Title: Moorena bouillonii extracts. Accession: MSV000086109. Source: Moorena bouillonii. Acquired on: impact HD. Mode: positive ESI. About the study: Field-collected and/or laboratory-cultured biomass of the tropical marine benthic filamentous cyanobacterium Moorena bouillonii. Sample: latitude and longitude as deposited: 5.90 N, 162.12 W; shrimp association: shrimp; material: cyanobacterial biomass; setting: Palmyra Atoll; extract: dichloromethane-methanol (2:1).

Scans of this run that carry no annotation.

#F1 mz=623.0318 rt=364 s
	[289.9309, 63]
	[331.9440, 97]
	[351.9511, 68]
	[353.9472, 36]
	[393.9634, 182]
	[413.9707, 109]
	[415.9661, 102]
	[455.9826, 154]
	[457.9789, 51]
	[475.9887, 179]
	[477.9854, 335]
	[478.9847, 37]
	[540.0042, 861]
	[541.0066, 97]
	[558.0151, 267]
	[623.0315, 999]

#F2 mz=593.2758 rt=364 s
	[210.1309, 499]
	[211.1335, 77]
	[421.2335, 30]
	[452.2160, 35]
	[492.2137, 34]
	[503.2418, 979]
	[504.2446, 398]
	[505.2455, 51]
	[521.2867, 52]
	[549.2859, 379]
	[550.2872, 132]
	[551.2876, 40]
	[565.2823, 77]
	[566.2830, 30]
	[593.2756, 999]

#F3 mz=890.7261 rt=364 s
	[210.1313, 999]
	[211.1344, 132]
	[312.1693, 123]
	[887.6227, 66]
	[888.6254, 64]

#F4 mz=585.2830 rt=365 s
	[95.0569, 23]
	[107.0553, 41]
	[110.0782, 22]
	[121.0755, 48]
	[123.0901, 23]
	[135.0964, 37]
	[145.0768, 42]
	[149.0719, 22]
	[151.0844, 23]
	[156.1194, 31]
	[159.0563, 30]
	[163.1274, 27]
	[169.0816, 23]
	[173.1113, 28]
	[176.1340, 23]
	[181.1020, 24]
	[184.0216, 25]
	[193.0984, 22]
	[203.1261, 26]
	[210.1295, 26]
	[251.1611, 25]
	[284.2555, 26]
	[558.0135, 106]
	[582.4022, 21]
	[583.4005, 33]
	[585.2820, 999]

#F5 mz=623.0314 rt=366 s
	[289.9305, 54]
	[331.9426, 84]
	[351.9503, 71]
	[353.9470, 37]
	[393.9625, 158]
	[413.9702, 117]
	[415.9650, 116]
	[455.9828, 146]
	[457.9799, 50]
	[475.9884, 155]
	[477.9850, 319]
	[540.0034, 789]
	[541.0071, 100]
	[558.0147, 253]
	[623.0316, 999]

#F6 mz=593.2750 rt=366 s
	[210.1308, 437]
	[211.1351, 68]
	[420.2251, 32]
	[475.2441, 38]
	[488.2171, 32]
	[492.2088, 47]
	[503.2411, 974]
	[504.2447, 356]
	[505.2440, 73]
	[521.2905, 49]
	[549.2839, 365]
	[550.2864, 178]
	[551.2912, 39]
	[565.2827, 74]
	[593.2750, 999]

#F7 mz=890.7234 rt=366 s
	[210.1311, 999]
	[211.1348, 143]
	[312.1688, 130]
	[887.6213, 90]
	[888.6282, 79]

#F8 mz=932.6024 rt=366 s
	[100.0831, 31]
	[156.1174, 62]
	[210.1310, 422]
	[211.1340, 44]
	[228.1422, 13]
	[262.1260, 44]
	[263.1352, 16]
	[312.1721, 62]
	[339.1847, 27]
	[362.1887, 46]
	[363.1874, 16]
	[385.2656, 15]
	[403.2786, 28]
	[489.2913, 57]
	[616.3403, 17]
	[616.3950, 269]
	[617.3954, 52]
	[618.4054, 17]
	[630.4390, 67]
	[631.4402, 50]
	[634.4109, 20]
	[636.4518, 18]
	[751.5080, 15]
	[928.6349, 15]
	[929.6753, 21]
	[930.6407, 40]
	[932.6030, 999]

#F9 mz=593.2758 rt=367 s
	[210.1311, 531]
	[211.1340, 63]
	[421.2327, 36]
	[452.2189, 35]
	[492.2134, 38]
	[503.2409, 999]
	[504.2447, 368]
	[505.2465, 69]
	[521.2893, 51]
	[549.2856, 387]
	[550.2875, 172]
	[551.2930, 40]
	[565.2780, 67]
	[566.2847, 35]
	[593.2750, 923]

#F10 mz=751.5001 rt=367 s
	[311.2467, 47]
	[495.2895, 687]
	[496.2921, 200]
	[497.2924, 32]
	[585.2822, 31]
	[751.5005, 999]

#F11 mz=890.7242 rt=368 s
	[210.1307, 999]
	[211.1340, 120]
	[312.1692, 132]
	[313.1734, 31]
	[887.6236, 74]
	[888.6290, 48]

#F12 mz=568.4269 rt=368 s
	[95.0553, 37]
	[107.0566, 54]
	[119.0584, 61]
	[121.0741, 39]
	[133.0759, 63]
	[135.0909, 53]
	[145.0770, 72]
	[147.0927, 35]
	[157.0785, 46]
	[159.0935, 68]
	[171.0960, 42]
	[173.1106, 38]
	[175.1267, 57]
	[183.0961, 36]
	[185.1140, 37]
	[197.1139, 40]
	[209.1143, 52]
	[311.2461, 188]
	[312.2497, 41]
	[436.2490, 41]
	[437.2555, 57]
	[449.2202, 45]
	[476.3612, 49]
	[537.2794, 61]
	[537.3117, 94]
	[564.3004, 39]
	[565.3062, 999]
	[566.3099, 259]

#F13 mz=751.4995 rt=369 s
	[311.2463, 46]
	[495.2899, 732]
	[496.2920, 205]
	[497.2921, 31]
	[751.4997, 999]

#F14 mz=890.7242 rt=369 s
	[210.1312, 999]
	[211.1347, 156]
	[312.1687, 145]
	[751.5010, 50]
	[887.6229, 89]
	[888.6282, 52]

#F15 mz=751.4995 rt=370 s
	[311.2475, 60]
	[495.2901, 763]
	[496.2927, 210]
	[497.2943, 40]
	[751.4991, 999]

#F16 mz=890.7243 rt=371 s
	[210.1310, 999]
	[211.1343, 133]
	[312.1699, 125]
	[751.4993, 40]
	[887.6220, 94]
	[888.6250, 45]

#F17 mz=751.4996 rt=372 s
	[311.2472, 46]
	[312.2516, 23]
	[495.2893, 750]
	[496.2930, 200]
	[497.2932, 36]
	[751.4990, 999]

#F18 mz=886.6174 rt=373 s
	[210.1310, 999]
	[211.1345, 81]
	[312.1700, 110]
	[477.2776, 55]
	[604.3896, 31]
	[731.4838, 51]
	[751.5020, 61]
	[886.6183, 424]

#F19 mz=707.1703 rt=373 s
	[149.0210, 30]
	[210.1331, 44]
	[223.0470, 104]
	[224.0461, 49]
	[225.0447, 85]
	[284.9955, 44]
	[285.9938, 38]
	[286.9975, 54]
	[299.0545, 108]
	[300.0488, 39]
	[301.0460, 88]
	[302.0443, 28]
	[311.2480, 27]
	[355.0595, 89]
	[356.0609, 126]
	[357.0632, 192]
	[358.0586, 56]
	[359.0197, 48]
	[360.0203, 69]
	[361.0158, 114]
	[362.0189, 30]
	[371.0898, 69]
	[373.0934, 66]
	[374.0868, 27]
	[430.0773, 28]
	[431.0819, 42]
	[705.4779, 38]
	[707.1703, 999]

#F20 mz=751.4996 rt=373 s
	[311.2468, 51]
	[495.2892, 739]
	[496.2930, 206]
	[497.2931, 37]
	[751.4993, 999]

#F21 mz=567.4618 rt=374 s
	[81.0379, 32]
	[83.0529, 44]
	[93.0394, 33]
	[95.0549, 128]
	[97.0704, 59]
	[109.0730, 121]
	[111.0881, 44]
	[121.0753, 122]
	[123.0890, 91]
	[133.0758, 35]
	[135.0919, 98]
	[137.1066, 61]
	[149.1085, 74]
	[163.1261, 39]
	[171.0938, 39]
	[175.1255, 38]
	[177.1432, 38]
	[179.1594, 82]
	[219.1938, 104]
	[237.2054, 175]
	[311.2462, 999]
	[312.2496, 206]
	[313.2538, 42]
	[536.2750, 40]
	[547.4724, 42]
	[564.3019, 390]
	[565.3033, 181]
	[567.4592, 43]

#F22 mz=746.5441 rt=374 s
	[237.2037, 42]
	[311.2467, 688]
	[312.2498, 147]
	[495.2899, 999]
	[496.2921, 97]

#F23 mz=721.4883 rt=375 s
	[81.0369, 8]
	[91.0077, 6]
	[93.0405, 5]
	[156.1141, 17]
	[185.0207, 6]
	[203.0375, 5]
	[210.1302, 48]
	[211.1346, 9]
	[237.2008, 11]
	[243.0697, 7]
	[257.1962, 8]
	[283.2134, 14]
	[311.2462, 23]
	[312.2497, 11]
	[313.2611, 7]
	[467.2559, 85]
	[468.2608, 17]
	[469.2590, 5]
	[473.3055, 17]
	[495.2906, 150]
	[496.2938, 46]
	[497.3013, 9]
	[718.5110, 6]
	[719.4188, 15]
	[719.4957, 9]
	[721.4883, 999]

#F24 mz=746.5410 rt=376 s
	[127.0130, 41]
	[210.1319, 61]
	[237.2051, 44]
	[262.1278, 32]
	[311.2473, 788]
	[312.2508, 157]
	[495.2890, 999]
	[496.2957, 73]
	[549.4490, 32]
	[744.7462, 33]
	[746.5314, 273]

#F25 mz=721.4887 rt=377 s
	[121.0775, 6]
	[127.0130, 6]
	[156.1164, 8]
	[185.0215, 8]
	[203.0358, 7]
	[210.1301, 49]
	[211.1337, 6]
	[237.2075, 13]
	[283.2145, 17]
	[311.2478, 20]
	[312.2498, 11]
	[445.2673, 7]
	[467.2571, 99]
	[468.2625, 24]
	[473.3084, 8]
	[495.2896, 191]
	[496.2924, 54]
	[497.2960, 11]
	[719.4296, 13]
	[721.4883, 999]

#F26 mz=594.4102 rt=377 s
	[210.1306, 999]
	[211.1329, 144]

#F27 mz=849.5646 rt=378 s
	[100.0820, 27]
	[156.1160, 28]
	[182.1333, 16]
	[210.1309, 192]
	[211.1312, 36]
	[237.2066, 14]
	[240.1462, 15]
	[292.1727, 20]
	[311.2517, 14]
	[325.2271, 13]
	[339.2456, 13]
	[371.0896, 12]
	[379.1667, 12]
	[383.2831, 57]
	[384.2859, 18]
	[405.2636, 41]
	[429.0851, 12]
	[505.3263, 13]
	[552.3893, 28]
	[630.4289, 18]
	[641.4030, 15]
	[703.5161, 12]
	[721.4894, 45]
	[722.4857, 35]
	[846.5859, 19]
	[847.5471, 34]
	[849.5641, 999]

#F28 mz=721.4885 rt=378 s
	[84.9963, 6]
	[127.0132, 6]
	[185.0204, 6]
	[210.1309, 23]
	[237.2055, 9]
	[243.0680, 7]
	[283.2143, 11]
	[311.2467, 24]
	[312.2502, 8]
	[467.2573, 98]
	[468.2604, 29]
	[473.3079, 8]
	[495.2899, 184]
	[496.2933, 53]
	[497.2958, 8]
	[719.4185, 8]
	[721.4882, 999]

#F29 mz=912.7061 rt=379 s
	[156.1165, 7]
	[210.1308, 61]
	[211.1333, 9]
	[262.1275, 67]
	[263.1315, 6]
	[352.1658, 6]
	[362.1844, 30]
	[363.1885, 5]
	[474.2909, 6]
	[479.2675, 14]
	[489.2896, 27]
	[490.2938, 11]
	[558.4455, 11]
	[616.3925, 58]
	[617.3957, 14]
	[618.3951, 5]
	[658.5009, 18]
	[659.5057, 8]
	[757.5726, 7]
	[785.6082, 15]
	[786.6118, 6]
	[910.6212, 5]
	[912.7063, 999]

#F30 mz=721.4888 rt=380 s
	[84.9965, 7]
	[127.0130, 9]
	[209.1724, 6]
	[210.1311, 22]
	[237.2056, 10]
	[243.0680, 7]
	[283.2135, 20]
	[311.2485, 24]
	[312.2500, 7]
	[467.2578, 96]
	[468.2596, 28]
	[473.3054, 7]
	[495.2899, 181]
	[496.2938, 57]
	[497.2967, 13]
	[719.4265, 6]
	[721.4878, 999]
